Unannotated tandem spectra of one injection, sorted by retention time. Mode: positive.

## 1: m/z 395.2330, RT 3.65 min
73.030 7
87.046 12
89.061 100
102.068 11
105.036 9
107.051 6
107.071 6
124.083 13
131.068 9
133.088 88
134.091 7
144.079 18
146.099 10
177.115 34
197.014 6
199.098 6
243.122 6
261.125 6
277.113 6
279.132 8
391.202 6
393.198 14

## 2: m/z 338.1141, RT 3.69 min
99.045 21
105.036 23
109.067 24
119.086 27
133.106 22
137.058 23
145.102 20
163.079 26
189.044 20
197.016 33
215.027 38
335.192 23
336.154 26
336.191 62
338.115 100

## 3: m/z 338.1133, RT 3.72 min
105.036 100
106.039 19
145.019 8
149.062 28
150.066 9
160.995 12
163.032 24
179.006 34
181.042 29
197.015 52
198.019 15
207.057 21
215.026 79
216.029 21
225.068 12
230.074 53
231.078 23
232.071 14
267.058 35
268.062 12
285.069 53
286.074 19

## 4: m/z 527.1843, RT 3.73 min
140.049 3
153.057 9
154.064 3
155.073 4
181.053 100
182.056 11
185.084 23
186.088 3
199.063 4
325.097 6
343.108 2

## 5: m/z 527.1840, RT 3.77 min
109.031 2
140.049 3
153.056 8
154.063 2
155.074 2
181.052 100
182.055 8
185.084 23
186.086 3
199.065 3
229.080 7
247.090 15
325.098 5
343.108 5
525.189 7
525.292 3

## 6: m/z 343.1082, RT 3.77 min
95.050 4
105.035 85
106.039 5
107.088 3
109.103 5
121.067 3
123.084 3
125.062 4
135.084 4
140.050 6
149.098 4
151.041 4
153.057 6
153.090 3
155.073 4
155.109 4
163.045 4
163.078 100
164.082 11
181.053 39
182.057 7
247.089 4

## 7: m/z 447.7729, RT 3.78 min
89.061 80
133.088 100
144.080 21
153.058 14
177.115 44
181.053 19
196.086 12
197.086 13
207.059 17
218.103 28
233.075 20
240.117 13
251.086 35
262.130 13
277.101 39
284.144 21
287.064 16
303.113 17
321.125 22
375.208 12
425.228 26
425.727 21

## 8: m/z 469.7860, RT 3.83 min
80.056 10
89.061 78
133.088 100
144.079 45
149.060 13
151.041 11
166.094 10
177.115 40
207.055 11
221.143 11
233.074 16
240.114 11
251.083 20
261.110 13
262.130 18
277.100 26
301.104 16
447.244 27
467.236 46
467.270 76
468.249 15
468.284 15

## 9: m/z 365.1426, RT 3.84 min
119.089 9
123.081 9
125.096 6
135.081 7
145.105 6
153.093 7
163.116 8
233.118 13
249.151 6
251.130 100
252.135 8
263.082 9
265.142 9
291.159 9
293.146 14
303.160 7
309.172 12
349.202 32
350.208 10
363.183 14
363.223 9
365.142 55

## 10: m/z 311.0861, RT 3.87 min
92.051 20
108.046 35
109.049 3
110.061 3
125.060 3
127.052 3
141.055 4
154.064 11
155.071 8
156.014 40
156.079 100
157.017 3
157.082 7
173.061 7
218.027 8
230.084 4
245.107 11
311.086 17

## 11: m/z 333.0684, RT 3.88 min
105.035 23
106.039 3
149.062 100
150.066 11
181.054 8
197.015 2
215.029 2
333.068 6

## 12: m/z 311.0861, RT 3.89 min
92.051 24
108.046 40
109.048 3
110.062 4
125.060 3
127.051 4
141.055 4
149.062 3
154.064 11
155.071 8
156.014 38
156.079 100
157.018 2
157.082 7
173.061 8
218.026 7
230.084 4
245.107 10
311.086 14

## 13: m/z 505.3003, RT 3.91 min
80.055 12
87.047 12
89.061 86
90.062 4
102.068 14
122.066 4
124.082 17
131.070 5
133.088 100
134.092 7
144.080 10
146.096 4
155.103 8
166.091 7
177.115 45
178.118 5
181.053 4
188.102 6
221.140 12
261.117 4
287.152 4
331.174 4

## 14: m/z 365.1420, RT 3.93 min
105.035 7
107.089 7
111.083 7
133.103 8
139.052 8
149.063 9
151.112 9
163.116 18
183.106 10
205.122 9
215.028 12
225.063 9
241.148 8
249.113 8
251.131 18
277.097 8
293.137 9
347.192 26
349.205 37
350.207 9
363.187 40
365.144 100

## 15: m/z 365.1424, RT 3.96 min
95.049 8
105.035 13
109.064 8
139.054 8
149.060 8
163.078 11
165.093 8
191.109 9
196.092 8
207.058 19
218.105 10
233.075 16
249.114 10
251.081 15
251.126 9
277.099 11
317.100 15
347.190 12
349.207 20
363.183 36
363.221 15
365.144 100

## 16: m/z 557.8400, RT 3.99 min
80.057 7
89.061 73
102.070 7
124.083 9
131.073 7
133.088 100
134.093 6
144.079 33
151.042 18
166.093 25
175.100 6
177.115 69
188.107 12
218.103 5
221.141 15
241.078 9
259.090 19
277.100 47
295.109 5
535.299 7
555.198 13
556.204 8

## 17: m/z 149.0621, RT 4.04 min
77.039 20
95.050 31
105.036 100
105.071 4
106.041 7
149.062 14

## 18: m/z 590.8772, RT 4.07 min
80.057 5
87.046 9
89.061 60
102.069 13
111.075 2
117.091 4
124.083 14
131.072 7
133.088 100
134.091 6
144.080 18
146.095 4
155.103 12
166.094 9
175.100 3
177.115 42
188.108 4
199.129 3
221.143 11
265.169 2
337.109 6
365.146 3

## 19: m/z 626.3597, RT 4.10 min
89.061 6
133.088 12
134.092 1
144.079 7
166.093 6
175.101 1
177.115 6
178.118 1
188.108 2
210.121 2
221.143 2
283.181 1
540.011 1
541.019 2
622.042 1
623.041 19
623.351 14
623.854 9
624.043 5
624.355 4
624.855 1
626.360 100

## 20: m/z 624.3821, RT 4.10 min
89.061 5
133.088 8
144.079 3
166.093 2
177.115 4
393.977 2
455.995 2
476.001 2
477.997 4
540.014 11
558.026 4
622.038 100

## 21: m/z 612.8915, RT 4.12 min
80.056 9
87.046 7
89.061 67
102.069 19
111.075 5
124.082 11
131.071 7
133.089 100
134.091 7
144.080 17
146.096 6
155.102 12
166.093 13
175.098 5
177.115 32
178.120 6
221.143 10
283.179 5
303.124 5
337.114 11
610.338 4
611.348 10

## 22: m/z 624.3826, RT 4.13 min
89.061 7
102.069 3
124.083 4
133.088 12
177.115 5
476.001 2
477.997 4
540.014 11
558.026 4
622.038 100

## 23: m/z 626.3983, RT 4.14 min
73.031 7
80.057 12
87.046 9
89.062 60
102.070 29
124.085 21
131.073 5
133.089 83
134.093 4
146.098 8
155.105 13
168.111 4
177.118 30
178.121 4
221.143 5
337.116 4
541.024 11
559.034 4
622.044 4
623.048 100
623.352 4
624.051 24

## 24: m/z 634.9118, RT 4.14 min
80.057 7
87.047 11
89.062 61
102.070 12
117.094 5
124.084 16
131.073 4
133.090 100
134.092 5
144.082 18
146.098 7
155.104 11
166.095 15
175.101 5
177.118 53
178.119 4
188.109 6
199.131 5
221.144 16
321.142 4
337.115 7
407.214 8

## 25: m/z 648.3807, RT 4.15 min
80.056 6
87.046 6
89.062 39
102.071 15
124.085 18
131.074 4
133.089 68
134.094 4
144.081 9
146.099 7
155.104 11
166.095 6
177.117 31
178.122 4
221.143 6
335.192 4
337.114 84
338.117 9
645.371 14
645.873 8
646.372 5
648.380 100

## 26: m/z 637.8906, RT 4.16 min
87.046 11
89.062 69
102.070 9
111.077 8
123.046 9
124.084 19
133.089 100
144.079 19
155.108 8
166.097 11
177.117 44
178.123 11
188.112 8
210.124 8
221.145 11
249.115 8
321.175 10
323.188 12
337.113 23
409.223 7
415.176 10
635.378 8

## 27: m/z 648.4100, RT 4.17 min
73.030 5
80.057 9
87.046 8
89.062 47
102.070 19
111.077 3
117.093 3
124.084 16
131.073 3
133.089 64
134.092 4
146.098 7
149.063 5
155.104 7
175.100 3
177.117 24
199.130 2
221.144 4
335.190 2
337.114 100
338.119 14
645.371 3

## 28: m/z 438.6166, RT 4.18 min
73.029 17
87.048 16
89.062 100
102.069 37
124.082 24
131.084 14
133.089 97
134.094 17
144.080 15
146.099 25
149.066 21
153.096 15
163.080 15
168.075 14
177.116 27
218.111 22
245.076 14
299.130 25
419.251 16
435.244 16
436.211 14
436.252 65

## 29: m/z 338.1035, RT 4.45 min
105.031 52
107.085 43
119.083 29
135.076 24
147.079 20
150.979 24
161.093 23
163.072 22
163.110 26
197.009 20
215.019 38
336.179 29
338.103 100

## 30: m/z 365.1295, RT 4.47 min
95.050 7
105.032 13
107.082 7
111.078 9
121.062 8
121.100 8
123.078 11
135.077 6
137.094 7
149.055 8
151.072 6
151.108 7
165.086 7
177.090 7
179.103 6
215.019 8
251.122 7
349.159 6
349.194 12
363.171 20
363.211 22
365.129 100

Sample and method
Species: Homo sapiens
Acquired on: maXis
Preparation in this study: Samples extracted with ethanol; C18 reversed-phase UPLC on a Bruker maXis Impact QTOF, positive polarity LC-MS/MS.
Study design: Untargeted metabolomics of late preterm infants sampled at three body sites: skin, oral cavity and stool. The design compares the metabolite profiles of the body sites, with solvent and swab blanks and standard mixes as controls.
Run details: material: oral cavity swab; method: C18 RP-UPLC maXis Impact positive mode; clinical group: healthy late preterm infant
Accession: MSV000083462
